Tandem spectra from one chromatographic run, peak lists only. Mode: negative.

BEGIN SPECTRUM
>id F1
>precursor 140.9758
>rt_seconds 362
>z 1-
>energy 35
|mz|Relative intensity|
|---|---|
|59.0134|100|
|70.9456|20|
|51.0702|4|
|129.0993|4|
|136.9462|3|
END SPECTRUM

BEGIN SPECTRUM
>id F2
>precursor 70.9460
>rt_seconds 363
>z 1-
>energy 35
|mz|Relative intensity|
|---|---|
|61.6732|100|
|42.0584|100|
|66.9619|98|
|42.1212|97|
|45.1988|94|
END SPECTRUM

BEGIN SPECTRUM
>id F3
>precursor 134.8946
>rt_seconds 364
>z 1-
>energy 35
|mz|Relative intensity|
|---|---|
|134.8940|100|
|99.9253|89|
END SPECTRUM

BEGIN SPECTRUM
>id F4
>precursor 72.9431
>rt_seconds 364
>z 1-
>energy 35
|mz|Relative intensity|
|---|---|
|59.3740|100|
|48.0549|86|
|41.1358|85|
|48.8395|80|
END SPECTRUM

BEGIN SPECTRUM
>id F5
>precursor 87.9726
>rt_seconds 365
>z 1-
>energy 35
|mz|Relative intensity|
|---|---|
|41.9981|100|
|44.0138|61|
|62.9176|50|
|41.9839|50|
END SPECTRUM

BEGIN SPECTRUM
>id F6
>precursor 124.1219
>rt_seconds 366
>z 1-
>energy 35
|mz|Relative intensity|
|---|---|
|124.1213|100|
|66.0345|24|
|94.0293|18|
|61.9881|9|
|56.9971|8|
END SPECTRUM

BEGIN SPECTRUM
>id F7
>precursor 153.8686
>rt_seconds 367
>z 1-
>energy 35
|mz|Relative intensity|
|---|---|
|153.8681|100|
|41.9981|19|
|118.8992|18|
|68.9955|7|
|111.0309|5|
|77.1120|5|
|41.0141|4|
|121.0594|4|
|103.9951|4|
|73.9097|4|
END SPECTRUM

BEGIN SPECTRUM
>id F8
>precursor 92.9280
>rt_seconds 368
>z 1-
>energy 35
|mz|Relative intensity|
|---|---|
|59.0134|100|
|92.9275|26|
|65.0141|8|
|60.0169|5|
|65.9982|4|
END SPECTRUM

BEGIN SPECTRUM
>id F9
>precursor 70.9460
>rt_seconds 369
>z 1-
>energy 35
|mz|Relative intensity|
|---|---|
|41.0029|100|
END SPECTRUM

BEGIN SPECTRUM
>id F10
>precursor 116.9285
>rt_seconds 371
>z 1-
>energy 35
|mz|Relative intensity|
|---|---|
|99.9253|100|
|116.9280|65|
|59.0134|8|
|73.0291|4|
END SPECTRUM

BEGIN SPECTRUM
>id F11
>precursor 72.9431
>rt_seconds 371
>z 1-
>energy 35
|mz|Relative intensity|
|---|---|
|42.9329|100|
|58.1035|96|
|45.0083|93|
|43.9151|83|
|40.4172|83|
END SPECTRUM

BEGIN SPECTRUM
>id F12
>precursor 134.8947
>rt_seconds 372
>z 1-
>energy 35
|mz|Relative intensity|
|---|---|
|134.8941|100|
|99.9253|62|
END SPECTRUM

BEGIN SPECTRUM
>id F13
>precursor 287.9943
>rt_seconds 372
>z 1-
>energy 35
|mz|Relative intensity|
|---|---|
|59.0134|100|
END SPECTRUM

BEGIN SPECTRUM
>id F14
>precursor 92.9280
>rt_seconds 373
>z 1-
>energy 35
|mz|Relative intensity|
|---|---|
|59.0134|100|
|92.9275|43|
|65.0141|8|
|64.0064|6|
|60.0169|6|
END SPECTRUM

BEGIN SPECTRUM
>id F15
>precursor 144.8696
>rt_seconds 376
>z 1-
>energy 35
|mz|Relative intensity|
|---|---|
|144.8691|100|
|41.9981|58|
|73.0114|42|
|59.0135|35|
|100.0221|30|
|80.9954|26|
|100.9333|24|
|99.0811|23|
|83.0499|21|
|101.0604|21|
|87.0085|21|
|41.0028|17|
END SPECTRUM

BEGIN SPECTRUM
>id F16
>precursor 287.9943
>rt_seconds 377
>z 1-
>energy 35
|mz|Relative intensity|
|---|---|
|59.0134|100|
END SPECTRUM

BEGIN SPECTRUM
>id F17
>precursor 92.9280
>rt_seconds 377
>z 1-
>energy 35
|mz|Relative intensity|
|---|---|
|59.0134|100|
|92.9275|46|
|65.0142|5|
|60.0169|4|
END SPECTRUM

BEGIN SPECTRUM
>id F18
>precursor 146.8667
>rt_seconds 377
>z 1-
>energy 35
|mz|Relative intensity|
|---|---|
|61.9879|100|
|59.0135|10|
|146.8662|6|
|41.9981|3|
END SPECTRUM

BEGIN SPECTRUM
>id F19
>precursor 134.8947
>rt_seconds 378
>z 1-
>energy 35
|mz|Relative intensity|
|---|---|
|134.8941|100|
|99.9253|67|
END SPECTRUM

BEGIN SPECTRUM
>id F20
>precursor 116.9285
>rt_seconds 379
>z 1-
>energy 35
|mz|Relative intensity|
|---|---|
|99.9253|100|
|116.9280|62|
|59.0134|4|
END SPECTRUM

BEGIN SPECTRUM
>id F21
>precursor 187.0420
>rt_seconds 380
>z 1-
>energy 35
|mz|Relative intensity|
|---|---|
|115.0202|100|
|42.9993|46|
|187.0412|19|
|71.0134|9|
END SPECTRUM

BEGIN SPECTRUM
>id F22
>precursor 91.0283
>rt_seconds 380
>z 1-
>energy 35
|mz|Relative intensity|
|---|---|
|43.0185|100|
|91.0282|68|
|45.0228|55|
|41.0029|27|
|44.0219|14|
END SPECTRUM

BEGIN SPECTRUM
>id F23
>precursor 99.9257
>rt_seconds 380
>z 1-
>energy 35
|mz|Relative intensity|
|---|---|
|59.0134|100|
|99.9253|11|
END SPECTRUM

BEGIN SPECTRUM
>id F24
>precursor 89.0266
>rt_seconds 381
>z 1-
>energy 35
|mz|Relative intensity|
|---|---|
|43.0185|100|
|89.0240|65|
|41.0029|40|
END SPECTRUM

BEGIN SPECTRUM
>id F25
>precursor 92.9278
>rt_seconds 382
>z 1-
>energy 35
|mz|Relative intensity|
|---|---|
|59.0134|100|
|92.9275|31|
|60.0168|7|
|65.0142|6|
|46.0262|3|
|44.0220|3|
|65.9981|3|
|64.0064|3|
END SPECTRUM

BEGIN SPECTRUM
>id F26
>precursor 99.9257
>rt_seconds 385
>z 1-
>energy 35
|mz|Relative intensity|
|---|---|
|59.0134|100|
END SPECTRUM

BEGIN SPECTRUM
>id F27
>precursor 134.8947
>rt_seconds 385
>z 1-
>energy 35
|mz|Relative intensity|
|---|---|
|134.8941|100|
|99.9253|75|
END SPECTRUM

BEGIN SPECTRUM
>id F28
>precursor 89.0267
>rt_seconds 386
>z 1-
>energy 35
|mz|Relative intensity|
|---|---|
|43.0185|100|
|89.0240|54|
|41.0029|30|
END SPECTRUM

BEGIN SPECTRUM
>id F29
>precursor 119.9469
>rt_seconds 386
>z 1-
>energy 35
|mz|Relative intensity|
|---|---|
|59.0135|100|
|60.0168|15|
END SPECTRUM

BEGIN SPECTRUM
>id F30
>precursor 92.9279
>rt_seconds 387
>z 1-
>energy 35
|mz|Relative intensity|
|---|---|
|59.0134|100|
|92.9275|19|
|60.0168|6|
|65.0141|5|
|64.0065|3|
END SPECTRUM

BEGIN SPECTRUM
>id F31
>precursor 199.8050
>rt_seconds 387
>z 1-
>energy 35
|mz|Relative intensity|
|---|---|
|61.9879|100|
|41.9981|87|
|162.8384|19|
|164.8354|18|
|59.0135|9|
|45.9930|3|
|113.0466|3|
|72.0934|3|
END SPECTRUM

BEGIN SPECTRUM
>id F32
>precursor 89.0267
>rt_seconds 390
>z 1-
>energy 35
|mz|Relative intensity|
|---|---|
|43.0185|100|
|89.0240|57|
|41.0029|31|
END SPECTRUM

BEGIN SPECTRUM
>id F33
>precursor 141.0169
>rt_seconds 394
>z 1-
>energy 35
|mz|Relative intensity|
|---|---|
|59.0134|100|
END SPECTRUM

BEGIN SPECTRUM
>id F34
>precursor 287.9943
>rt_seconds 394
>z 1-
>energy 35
|mz|Relative intensity|
|---|---|
|59.0134|100|
|143.9514|3|
END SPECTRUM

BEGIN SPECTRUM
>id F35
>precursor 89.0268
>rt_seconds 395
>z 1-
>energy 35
|mz|Relative intensity|
|---|---|
|43.0185|100|
|89.0240|54|
|41.0029|28|
END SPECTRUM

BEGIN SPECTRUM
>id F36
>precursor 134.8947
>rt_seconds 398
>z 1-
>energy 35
|mz|Relative intensity|
|---|---|
|134.8940|100|
|99.9253|73|
END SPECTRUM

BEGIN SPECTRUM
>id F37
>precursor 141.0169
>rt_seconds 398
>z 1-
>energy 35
|mz|Relative intensity|
|---|---|
|59.0134|100|
END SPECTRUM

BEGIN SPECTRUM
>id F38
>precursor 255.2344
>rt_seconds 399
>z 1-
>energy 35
|mz|Relative intensity|
|---|---|
|255.2320|100|
|219.8448|11|
|99.9253|10|
|75.0085|8|
|61.9881|7|
|59.0135|7|
|154.9475|5|
|211.0972|5|
|176.9282|4|
|226.8705|4|
|108.0712|3|
|64.0597|3|
|63.9147|3|
|64.0775|3|
|68.9954|3|
|55.8984|3|
END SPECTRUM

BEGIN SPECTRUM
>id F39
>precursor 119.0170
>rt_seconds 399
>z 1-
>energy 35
|mz|Relative intensity|
|---|---|
|59.0134|100|
END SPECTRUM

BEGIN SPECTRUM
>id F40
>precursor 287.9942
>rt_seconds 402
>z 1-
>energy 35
|mz|Relative intensity|
|---|---|
|59.0134|100|
|143.9514|3|
END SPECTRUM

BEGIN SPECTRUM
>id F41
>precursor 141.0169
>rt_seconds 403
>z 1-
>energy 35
|mz|Relative intensity|
|---|---|
|59.0134|100|
END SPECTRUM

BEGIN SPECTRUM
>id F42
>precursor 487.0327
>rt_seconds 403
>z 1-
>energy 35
|mz|Relative intensity|
|---|---|
|204.9916|100|
|253.9844|39|
|121.9912|35|
|103.0396|17|
|95.9756|12|
|139.9919|8|
|324.9851|6|
|121.9548|5|
|157.0183|5|
|487.0313|4|
END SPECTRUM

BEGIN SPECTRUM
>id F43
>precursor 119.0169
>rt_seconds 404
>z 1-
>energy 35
|mz|Relative intensity|
|---|---|
|59.0135|100|
END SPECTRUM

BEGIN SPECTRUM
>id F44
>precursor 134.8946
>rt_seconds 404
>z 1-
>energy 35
|mz|Relative intensity|
|---|---|
|134.8940|100|
|99.9253|73|
|75.0084|3|
END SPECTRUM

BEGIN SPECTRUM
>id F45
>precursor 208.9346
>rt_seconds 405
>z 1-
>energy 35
|mz|Relative intensity|
|---|---|
|68.9954|100|
|59.0135|32|
|92.9276|28|
|112.9851|25|
|105.9010|11|
|203.1519|11|
|173.9748|11|
|55.0248|10|
|41.0105|9|
END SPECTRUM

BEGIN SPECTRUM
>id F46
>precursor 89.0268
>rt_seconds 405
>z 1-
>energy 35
|mz|Relative intensity|
|---|---|
|43.0185|100|
|89.0240|49|
|41.0029|27|
END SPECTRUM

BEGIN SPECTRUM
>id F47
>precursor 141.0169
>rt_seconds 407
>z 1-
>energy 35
|mz|Relative intensity|
|---|---|
|59.0134|100|
END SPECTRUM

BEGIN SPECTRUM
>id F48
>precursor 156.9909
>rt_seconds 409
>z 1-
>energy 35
|mz|Relative intensity|
|---|---|
|59.0134|100|
END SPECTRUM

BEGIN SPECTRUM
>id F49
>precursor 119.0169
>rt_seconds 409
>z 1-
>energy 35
|mz|Relative intensity|
|---|---|
|59.0134|100|
END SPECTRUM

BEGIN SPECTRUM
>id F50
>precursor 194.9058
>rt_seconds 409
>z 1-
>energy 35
|mz|Relative intensity|
|---|---|
|59.0134|100|
|68.9954|49|
|112.9851|19|
|101.0015|8|
|117.0011|7|
|41.9939|5|
END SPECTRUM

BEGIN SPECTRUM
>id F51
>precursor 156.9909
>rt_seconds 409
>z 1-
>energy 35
|mz|Relative intensity|
|---|---|
|59.0134|100|
|61.0177|6|
END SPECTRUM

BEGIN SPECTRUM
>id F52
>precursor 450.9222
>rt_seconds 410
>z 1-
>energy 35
|mz|Relative intensity|
|---|---|
|59.0134|100|
|156.9902|76|
END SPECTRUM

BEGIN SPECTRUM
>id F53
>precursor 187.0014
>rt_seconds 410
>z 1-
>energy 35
|mz|Relative intensity|
|---|---|
|89.0240|100|
|43.0185|21|
|59.0134|5|
|41.0029|4|
END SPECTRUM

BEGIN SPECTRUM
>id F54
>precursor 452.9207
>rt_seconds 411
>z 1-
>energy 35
|mz|Relative intensity|
|---|---|
|59.0134|100|
|156.9902|58|
|158.9883|17|
END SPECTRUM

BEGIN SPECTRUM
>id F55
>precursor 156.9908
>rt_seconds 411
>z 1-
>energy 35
|mz|Relative intensity|
|---|---|
|59.0134|100|
|61.0177|6|
END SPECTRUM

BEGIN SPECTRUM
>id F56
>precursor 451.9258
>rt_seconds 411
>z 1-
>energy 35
|mz|Relative intensity|
|---|---|
|59.0135|100|
|156.9902|61|
|157.9936|20|
|60.0168|13|
|158.9883|9|
END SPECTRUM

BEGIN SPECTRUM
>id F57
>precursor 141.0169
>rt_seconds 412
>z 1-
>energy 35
|mz|Relative intensity|
|---|---|
|59.0134|100|
END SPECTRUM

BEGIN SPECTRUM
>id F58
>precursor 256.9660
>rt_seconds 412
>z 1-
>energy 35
|mz|Relative intensity|
|---|---|
|59.0134|100|
END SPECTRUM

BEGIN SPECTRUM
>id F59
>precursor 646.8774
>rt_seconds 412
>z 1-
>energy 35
|mz|Relative intensity|
|---|---|
|156.9902|100|
|352.9438|7|
|254.9670|6|
END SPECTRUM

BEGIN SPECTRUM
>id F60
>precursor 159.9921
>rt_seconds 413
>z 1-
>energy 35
|mz|Relative intensity|
|---|---|
|59.0134|100|
|60.0168|94|
|61.9880|22|
|61.0177|6|
|62.0210|6|
END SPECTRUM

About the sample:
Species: Homo sapiens
MS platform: Thermo Orbitrap Fusion Lumos Tribrid
This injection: time: day 28 after CAR T infusion; material: bone marrow serum; method: HILIC negative; treatment: CD19 CAR T cell therapy; clinical group: leukemia, long-term responder to CD19 CAR T therapy; outcome: Long-term responders
Project: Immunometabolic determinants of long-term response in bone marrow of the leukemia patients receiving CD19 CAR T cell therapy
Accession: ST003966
